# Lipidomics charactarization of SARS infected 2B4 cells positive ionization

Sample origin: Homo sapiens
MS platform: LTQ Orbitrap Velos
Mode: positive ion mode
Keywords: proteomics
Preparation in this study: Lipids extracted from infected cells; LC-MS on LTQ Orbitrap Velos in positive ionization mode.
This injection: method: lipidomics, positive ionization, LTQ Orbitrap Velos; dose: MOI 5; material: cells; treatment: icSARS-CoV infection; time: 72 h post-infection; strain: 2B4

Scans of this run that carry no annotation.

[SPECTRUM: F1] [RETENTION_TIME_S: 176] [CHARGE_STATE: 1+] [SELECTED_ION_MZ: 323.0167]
m/z Abundance
305.0997 100
306.0816 20
267.1175 14
304.1974 11
210.9847 11
279.1471 11
227.1445 6
263.2008 6
282.0536 6
265.1616 5
249.1455 5
288.0853 5
295.1594 5
173.1489 5
235.1163 5
253.1270 4
262.1061 4
149.1756 4
213.0343 4
142.1428 4
179.1392 4
293.1846 4
187.0196 4
269.1459 4
193.1077 3
165.0229 3
287.1954 3
291.3271 3
201.1456 3
175.1024 3
267.8087 3
217.9628 2
203.0898 2
289.2278 2
307.1822 2
255.2402 2

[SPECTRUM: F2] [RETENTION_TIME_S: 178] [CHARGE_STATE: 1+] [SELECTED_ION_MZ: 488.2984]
m/z Abundance
415.2775 100
471.2759 58
470.1575 58
480.2528 23
444.2508 20
429.2256 11
401.1100 10
465.4702 9
472.1912 8
397.2476 8
427.4916 7
476.8572 6
390.4028 6
119.0862 6
445.2251 6
442.3445 6
400.4122 5
453.3004 5
266.0519 5
367.0922 5
334.6532 5
466.4187 5
399.1855 5
313.3437 4
449.9467 4
357.1648 4
446.0363 4
479.4986 4
423.9828 4
432.2570 4
372.3525 4
366.0887 4
245.2668 3
413.2112 3
278.2390 3
209.0311 3

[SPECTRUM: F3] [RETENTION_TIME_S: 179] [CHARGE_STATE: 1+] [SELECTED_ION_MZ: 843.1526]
m/z Abundance
412.0432 100
411.0591 70
808.1153 35
790.1135 1

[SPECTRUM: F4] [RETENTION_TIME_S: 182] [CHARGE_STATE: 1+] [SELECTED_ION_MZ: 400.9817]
m/z Abundance
383.2177 100
385.9243 44
201.0542 37
329.1022 37
300.1298 28
384.2224 18
382.3418 15
365.2993 15
299.1925 13
199.1017 11
311.1866 10
392.7914 9
301.2799 9
341.2509 8
255.1469 8
357.1087 7
356.2906 6
183.2015 6
256.2634 6
384.9569 5
327.1059 5
340.2870 5
355.3095 5
370.2963 5
213.1581 4
323.0244 4
348.0312 4
372.2039 4
369.0187 4
161.1183 4
345.1485 4
324.9730 4
342.7158 3
372.9567 3
245.1411 3
339.2583 3

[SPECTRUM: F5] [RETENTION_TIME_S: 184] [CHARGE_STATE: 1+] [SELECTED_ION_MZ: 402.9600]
m/z Abundance
385.2177 100
387.9381 79
283.2974 42
386.1833 39
384.2623 36
387.0353 17
361.1234 14
357.2395 12
359.1833 12
375.1956 11
277.1441 7
284.2990 7
347.2233 6
331.2589 6
368.2490 6
343.2386 5
282.3251 5
329.0709 5
326.2467 5
367.2834 5
342.3397 4
265.1717 4
341.3732 4
345.1337 4
231.1171 3
305.1163 3
303.2772 3
313.1795 3
356.2957 3
151.0361 3
355.1686 3
358.1420 3
371.2091 3
273.9108 3
348.3181 3
311.2324 3

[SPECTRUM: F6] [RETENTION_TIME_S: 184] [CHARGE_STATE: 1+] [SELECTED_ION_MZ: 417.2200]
m/z Abundance
119.0849 100
120.0882 65
121.0916 15
346.9732 9
417.2200 6
400.9816 4
182.2233 2
182.9466 2
185.7949 2
196.2056 2

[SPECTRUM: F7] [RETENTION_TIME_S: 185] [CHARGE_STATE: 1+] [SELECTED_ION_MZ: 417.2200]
m/z Abundance
399.1884 100
119.0441 71
400.9797 61
120.0757 53
400.1542 43
297.1596 24
408.4426 21
296.0511 17
381.3008 17
373.2420 16
121.0257 15
328.9250 13
357.2716 12
361.1748 11
375.2071 10
279.1372 9
128.0644 8
339.4214 7
127.0771 7
91.0731 6
409.4822 6
389.1396 6
135.0726 6
327.3655 6
398.3466 6
298.2737 5
382.1644 5
260.1224 5
310.0097 5
270.1828 4
355.3127 4
343.2342 4
319.3210 4
333.7469 4
390.2164 4
335.2574 4

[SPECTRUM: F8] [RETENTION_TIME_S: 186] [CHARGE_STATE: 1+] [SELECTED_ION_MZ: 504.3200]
m/z Abundance
108.0439 100
411.0603 12
486.1057 8
412.0431 7
121.0281 6
173.0947 6
133.0642 6
149.0438 5
487.1095 4
203.0900 3
185.0805 3
300.0613 3
109.0468 3
191.1068 3
395.0677 3
384.2592 3
282.0503 2
135.0778 2
130.8225 2
133.0851 2
219.8342 2
281.1341 2
138.8654 2
416.9149 2
124.8773 2
138.0254 2

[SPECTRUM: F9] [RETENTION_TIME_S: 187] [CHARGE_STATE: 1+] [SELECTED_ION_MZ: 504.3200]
m/z Abundance
469.3281 100
487.2493 66
486.3127 49
460.2472 43
281.0500 22
282.0589 19
473.0088 17
495.9133 17
492.8556 15
445.2093 14
415.1090 12
363.2406 11
461.1818 11
108.0508 10
443.2760 10
495.0431 10
416.0284 9
221.0898 9
444.2463 9
330.9716 8
476.3612 8
448.2838 8
341.2934 7
462.2549 7
373.3199 7
342.0164 7
498.0159 6
424.5058 6
371.8938 5
499.0808 5
468.3601 5
451.2659 5
485.3292 4
446.9195 4
290.3052 4
300.2271 4

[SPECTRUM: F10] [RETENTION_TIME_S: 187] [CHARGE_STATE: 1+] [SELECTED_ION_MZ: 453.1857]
m/z Abundance
453.1858 100
210.1838 8
435.3310 7
227.2113 4
319.1161 3
194.9890 3
109.1001 2
434.1872 2
179.9803 2
345.3473 2
131.9573 2
138.1458 2
178.2122 2

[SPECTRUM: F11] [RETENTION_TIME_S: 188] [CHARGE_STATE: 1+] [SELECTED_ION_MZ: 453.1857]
m/z Abundance
435.3108 100
436.1427 46
444.9331 18
443.7930 15
417.1781 12
210.2528 12
411.3255 10
434.2929 10
409.1820 9
437.0060 8
226.1805 8
367.0363 7
425.2591 7
227.1033 7
244.1837 6
418.1525 5
438.1857 5
285.0949 5
335.8387 5
316.9204 5
397.3721 5
407.3013 4
263.2075 4
396.2098 4
363.9760 4
365.2789 4
439.3477 4
380.1347 4
311.0517 3
243.0107 3
314.2779 3
362.7741 3
412.1135 3
221.1369 3
175.1463 3
374.1759 3

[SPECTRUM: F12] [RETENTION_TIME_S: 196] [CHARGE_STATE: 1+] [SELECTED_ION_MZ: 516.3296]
m/z Abundance
499.2524 100
498.2234 65
481.1590 29
460.3774 24
462.9530 18
472.2735 17
373.1987 15
508.0975 14
507.3898 11
457.3339 9
494.2420 8
480.3686 8
495.1405 6
471.3721 5
473.4753 5
488.2940 5
429.3665 5
505.0143 5
459.5641 5
425.0704 5
331.1375 4
335.2553 4
456.1971 4
401.3206 4
313.1088 4
500.1775 4
415.3540 4
423.4646 4
265.2595 4
475.1794 4
375.3098 4
378.0076 4
301.2717 4
421.1339 4
510.1369 3
396.1504 3

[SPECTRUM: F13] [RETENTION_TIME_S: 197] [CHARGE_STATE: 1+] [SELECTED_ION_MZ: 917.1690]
m/z Abundance
899.2299 100
900.2768 18
897.3015 11
843.6198 9
906.7442 7
888.6304 5
854.5732 4
451.3619 4
816.6259 2
803.6277 2
505.3228 2
749.6053 2
818.6255 2
727.6560 2
871.6820 2
656.4474 1
469.5562 1
718.5356 1
798.4335 1
852.9055 1
832.0256 1
819.6311 1
836.6409 1

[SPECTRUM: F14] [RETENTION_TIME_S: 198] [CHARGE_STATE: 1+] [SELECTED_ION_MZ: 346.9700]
m/z Abundance
108.0439 100
329.0508 31
311.0387 11
269.9767 10
239.0798 7
109.0473 6
254.0441 5
346.9730 5
124.0394 3
271.9563 2
120.9930 2
247.0414 2
232.8766 2
268.9789 2
254.9346 2
263.7375 2

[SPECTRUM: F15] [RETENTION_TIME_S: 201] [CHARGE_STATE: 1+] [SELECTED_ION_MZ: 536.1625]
m/z Abundance
299.0603 100
281.0498 64
149.0442 44
415.0343 35
344.9746 25
359.0268 15
167.0546 14
221.0832 10
223.0625 8
341.0161 7
239.0937 6
520.9160 5
326.9640 3
225.0420 3
91.0571 2
355.0674 2
283.0291 2
503.1060 2
297.0820 1

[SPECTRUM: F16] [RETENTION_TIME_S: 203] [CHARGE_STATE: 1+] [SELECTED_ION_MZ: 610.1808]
m/z Abundance
285.0083 100
355.0681 75
221.0832 46
299.0602 37
149.0442 31
239.0938 23
281.0500 21
400.9824 18
418.9928 18
344.9749 14
91.0571 13
167.0545 11
268.9775 7
225.0410 5
266.9987 5
415.0320 5
359.0248 2
184.0719 2
326.9637 2
339.0359 2
248.9805 1
373.0683 1
429.3005 1
524.4972 1
338.3933 1

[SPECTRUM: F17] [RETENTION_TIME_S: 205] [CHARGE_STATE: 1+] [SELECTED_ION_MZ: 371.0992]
m/z Abundance
285.0085 100
355.0681 36
91.0571 14
371.0973 12
149.0440 8
268.9771 8
268.2621 6
299.0601 6
128.9530 6
266.9984 5
129.0541 5
111.0437 4
133.0851 3
339.0402 3
329.0841 2
343.1087 2
167.0550 2
344.7772 2
152.9270 2
171.1072 2
251.3055 2
354.3207 2
173.0942 1
299.6961 1

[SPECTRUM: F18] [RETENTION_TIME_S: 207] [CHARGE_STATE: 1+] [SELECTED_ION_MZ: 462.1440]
m/z Abundance
445.1459 100
444.2357 19
453.0623 5
427.1557 2
454.0795 2
403.1597 2
402.2647 2
418.3351 2
429.1894 2
397.6662 2
447.3470 2
417.3298 1
345.3992 1
377.0552 1
400.2733 1
391.3724 1
385.0694 1

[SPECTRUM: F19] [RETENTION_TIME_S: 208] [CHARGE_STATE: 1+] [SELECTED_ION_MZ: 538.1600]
m/z Abundance
301.0577 100
299.0605 86
149.0443 65
417.0326 57
283.0471 56
281.0500 55
300.0610 40
521.9163 39
346.9721 29
460.9489 26
522.9136 26
361.0243 24
167.0550 23
282.0504 20
151.0412 19
344.9739 13
520.0233 13
184.0725 12
221.0829 12
223.0640 11
343.0147 10
345.9754 10
359.0254 9
416.0349 9
150.0426 7
478.9634 7
225.0586 7
415.0334 6
360.0271 6
91.0571 5
462.9260 4
341.0146 4
328.9632 4
520.9210 4
241.0891 4
169.0500 4

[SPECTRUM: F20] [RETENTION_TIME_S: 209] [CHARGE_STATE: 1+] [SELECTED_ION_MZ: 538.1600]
m/z Abundance
521.1180 100
505.1270 39
520.1868 12
283.0032 12
281.0221 9
281.9856 5
522.0671 3
519.4059 2
504.2772 2
529.9301 1
299.1747 1

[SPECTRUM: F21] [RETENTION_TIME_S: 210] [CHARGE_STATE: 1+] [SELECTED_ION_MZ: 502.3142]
m/z Abundance
485.1241 100
121.0282 82
133.0853 69
409.1005 41
270.7014 39
356.2793 38
261.9778 38
283.8327 37
484.1679 36
144.1641 35
142.9100 35
142.8486 35
142.8717 34
307.0002 33
341.1906 32
216.9295 31
488.4397 31

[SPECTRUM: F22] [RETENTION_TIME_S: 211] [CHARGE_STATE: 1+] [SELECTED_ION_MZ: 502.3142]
m/z Abundance
485.3887 100
484.2397 49
361.2770 21
415.1304 18
493.3636 11
467.3197 9
494.0616 9
281.0799 7
486.1070 6
466.0781 6
459.5159 4
460.7319 3
417.9887 3
494.6783 3
472.2967 3
416.6607 3
474.1274 3
465.3456 2
458.3109 2
413.2470 2
422.3656 2
426.2788 2
496.3353 2
336.2217 2
355.2923 1
488.7076 1
389.1773 1
429.0194 1
441.3684 1
424.3262 1
201.1622 1
402.1597 1
392.1842 1
407.2178 1
398.1654 1
456.3638 1

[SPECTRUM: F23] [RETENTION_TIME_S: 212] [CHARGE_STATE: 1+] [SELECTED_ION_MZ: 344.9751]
m/z Abundance
327.0714 100
344.9727 53
317.0922 31
327.2320 22
326.0711 19
288.2882 18
286.0081 11
269.9772 9
109.1006 8
326.9605 8
226.2140 8
315.0003 8
95.0860 8
169.0326 5
223.0273 5

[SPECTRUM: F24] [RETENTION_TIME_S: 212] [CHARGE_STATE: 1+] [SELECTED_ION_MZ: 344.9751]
m/z Abundance
327.1156 100
328.9402 27
326.1584 16
328.2460 7
315.0459 4
309.2519 4
288.2640 3
233.1869 2
313.2496 2
299.2603 2
217.2140 1
284.3019 1
329.9021 1
282.2684 1
173.0324 1
289.3376 1

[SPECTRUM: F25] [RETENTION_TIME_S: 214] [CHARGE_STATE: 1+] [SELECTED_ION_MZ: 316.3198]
m/z Abundance
298.2355 100
316.3235 89
198.0130 20
270.2818 19
299.1529 19
106.0936 14
285.6851 14
256.1376 10
146.0824 9
300.0184 6
242.2309 6
272.0781 5
188.1598 4
213.1940 4
118.0501 4
254.3179 4
266.0457 3
250.7874 3
260.2422 3
187.0750 3
186.0783 3
308.2194 3
229.0757 3
273.1989 3
221.7691 3
159.1494 3
281.0950 2
226.1507 2
203.1703 2
192.1969 2
189.1198 2
149.9193 2
88.0950 2
258.2452 2
115.1046 2
160.0672 2

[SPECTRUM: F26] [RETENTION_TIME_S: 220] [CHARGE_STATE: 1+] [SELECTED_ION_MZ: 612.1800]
m/z Abundance
357.0655 100
355.0680 64
356.0684 38
285.0082 33
221.0833 31
287.0051 24
149.0441 22
299.0602 20
239.0935 17
286.0088 13
281.0504 13
301.0566 12
223.0802 12
420.9893 11
402.9819 10
417.0321 10
283.0479 10
241.0909 9
300.0607 8
91.0570 7
167.0553 7
222.0836 6
346.9716 6
151.0409 4
401.9789 4
534.9713 4
282.0500 3
400.9811 3
240.0946 3
595.9229 3
415.0319 3
416.0333 3
316.3539 2
224.1393 2
363.3049 2
95.0540 2

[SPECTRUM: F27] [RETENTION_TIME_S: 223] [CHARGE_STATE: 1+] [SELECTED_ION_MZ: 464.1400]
m/z Abundance
404.9389 100
128.9528 45
158.9640 19
406.9172 16
435.7334 12
216.1592 11
283.9060 11
353.2617 11
169.1781 10
160.8293 10
299.8911 9
225.7386 9

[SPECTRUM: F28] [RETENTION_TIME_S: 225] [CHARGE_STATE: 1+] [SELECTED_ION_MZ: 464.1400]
m/z Abundance
447.0815 100
446.1112 41
327.9146 11
455.0719 8
458.2062 8
379.0433 5
428.9200 5
421.1298 5
404.0070 4
455.7346 4
329.0656 4
420.1650 4
346.1548 3
460.1379 3
445.4801 2
443.4887 2
343.1614 2
171.1380 2
177.0375 2
391.4386 2
365.8349 2
408.2530 2
401.2644 2
397.8931 2
431.1209 2
402.1817 2
347.8483 2
405.1215 2
394.3269 2
406.4268 2
380.0175 1
389.3601 1
365.0424 1
448.2167 1
343.9901 1
191.2145 1

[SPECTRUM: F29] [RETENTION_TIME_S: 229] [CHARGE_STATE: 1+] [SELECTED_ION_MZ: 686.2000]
m/z Abundance
431.0619 100
429.0896 62
430.1062 53
355.1508 16
343.1010 16
357.0869 14
341.0289 11
342.0833 8
356.1611 7
668.4857 7
651.2923 5
447.0486 5
677.0752 5
550.8163 5
669.3958 3
221.1593 3
600.8163 3
626.1889 3
281.1531 3
659.8528 3
653.2332 3
667.8533 2
207.1490 2
432.0875 2
597.4272 2
267.0077 2
628.1167 2
489.2034 2
446.1246 2
282.0231 2
209.0558 2
663.8364 2
628.8077 2
295.1095 2
601.8662 2
499.3484 2

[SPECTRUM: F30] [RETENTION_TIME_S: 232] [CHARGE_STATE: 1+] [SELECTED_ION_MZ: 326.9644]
m/z Abundance
133.0854 100
326.9610 29
177.1114 16
98.9839 15
174.9913 3
239.1478 3
283.1737 3
195.1220 2
131.0694 1
233.0356 1
164.9189 1
311.9388 1
